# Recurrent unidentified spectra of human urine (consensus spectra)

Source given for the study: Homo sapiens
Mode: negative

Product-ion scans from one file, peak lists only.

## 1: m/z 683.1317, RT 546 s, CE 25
{"peakList": [[187.0070, 100], [273.0076, 5]]}

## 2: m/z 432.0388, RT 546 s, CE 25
{"peakList": [[187.0070, 100], [301.0833, 5]]}

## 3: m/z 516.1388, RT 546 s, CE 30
{"peakList": [[187.0070, 100], [328.1226, 5]]}

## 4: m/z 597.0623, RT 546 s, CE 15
{"peakList": [[187.0070, 79], [409.0456, 4], [597.0602, 100]]}

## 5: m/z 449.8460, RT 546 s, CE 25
{"peakList": [[161.9855, 24], [223.8966, 15], [287.8587, 100], [288.8605, 6]]}

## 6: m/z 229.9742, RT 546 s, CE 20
{"peakList": [[82.0292, 18], [150.0555, 10], [161.9860, 100]]}

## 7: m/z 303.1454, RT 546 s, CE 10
{"peakList": [[113.0234, 1], [116.9279, 4], [117.9281, 4], [118.9262, 1], [161.9862, 7], [162.0223, 1], [163.9821, 1], [223.9191, 1], [235.9257, 1], [239.9436, 1], [239.9592, 1], [303.1448, 100]]}

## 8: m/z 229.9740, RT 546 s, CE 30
{"peakList": [[79.9567, 5], [82.0292, 100], [150.0554, 37], [161.9860, 88]]}

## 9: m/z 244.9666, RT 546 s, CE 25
{"peakList": [[79.9572, 5], [107.0501, 9], [165.0556, 12], [187.0070, 100]]}

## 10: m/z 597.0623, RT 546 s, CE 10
{"peakList": [[187.0071, 22], [597.0602, 100]]}

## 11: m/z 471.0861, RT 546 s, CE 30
{"peakList": [[187.0070, 100]]}

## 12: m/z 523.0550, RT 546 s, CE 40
{"peakList": [[107.0501, 6], [113.0243, 10], [137.0243, 15], [187.0070, 100]]}

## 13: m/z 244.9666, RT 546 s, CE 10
{"peakList": [[187.0070, 100], [244.9660, 24]]}

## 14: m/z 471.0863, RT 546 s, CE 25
{"peakList": [[187.0070, 100]]}

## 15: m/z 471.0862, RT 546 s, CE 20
{"peakList": [[187.0070, 100]]}

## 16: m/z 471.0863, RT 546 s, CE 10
{"peakList": [[187.0070, 100], [471.0849, 37]]}

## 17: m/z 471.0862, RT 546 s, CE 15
{"peakList": [[187.0070, 100]]}

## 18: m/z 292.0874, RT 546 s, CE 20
{"peakList": [[124.0072, 4], [187.0071, 1], [247.0027, 1], [292.0863, 100]]}

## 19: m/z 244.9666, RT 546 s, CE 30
{"peakList": [[79.9572, 13], [80.9650, 5], [107.0501, 33], [165.0557, 16], [187.0070, 100]]}

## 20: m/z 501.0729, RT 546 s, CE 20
{"peakList": [[187.0070, 100]]}

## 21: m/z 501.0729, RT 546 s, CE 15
{"peakList": [[187.0070, 100]]}

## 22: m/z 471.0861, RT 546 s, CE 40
{"peakList": [[79.9572, 7], [107.0501, 17], [187.0070, 100]]}

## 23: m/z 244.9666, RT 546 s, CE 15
{"peakList": [[187.0070, 100]]}

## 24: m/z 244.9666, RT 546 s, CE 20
{"peakList": [[165.0557, 8], [187.0070, 100]]}

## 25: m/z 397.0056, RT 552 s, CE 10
{"peakList": [[187.0071, 51], [397.0041, 100]]}

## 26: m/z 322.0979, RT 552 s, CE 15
{"peakList": [[113.0241, 1], [174.9560, 1], [187.0070, 12], [198.9619, 1], [228.9953, 1], [242.9518, 2], [242.9649, 1], [243.0256, 2], [254.9947, 1], [277.9758, 2], [322.0968, 100]]}

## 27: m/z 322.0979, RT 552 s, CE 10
{"peakList": [[174.9560, 1], [187.0070, 9], [242.9519, 2], [243.0256, 2], [254.9947, 3], [277.9761, 1], [322.0968, 100]]}

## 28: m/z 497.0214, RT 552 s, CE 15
{"peakList": [[187.0070, 71], [287.0234, 100], [497.0198, 19]]}

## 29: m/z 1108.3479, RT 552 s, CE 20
{"peakList": [[318.0288, 14], [536.1345, 72], [537.1374, 12], [580.1243, 100], [581.1275, 19]]}

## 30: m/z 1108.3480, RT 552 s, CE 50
{"peakList": [[116.0479, 8], [127.0486, 8], [138.9699, 5], [145.0592, 43], [152.9731, 14], [180.9681, 6], [181.9759, 20], [198.9786, 17], [199.9627, 23], [200.9705, 12], [224.9580, 13], [255.0204, 5], [262.0023, 4], [271.0153, 18], [272.0231, 15], [273.0309, 100], [274.0340, 7], [317.0208, 4], [342.0161, 5]]}
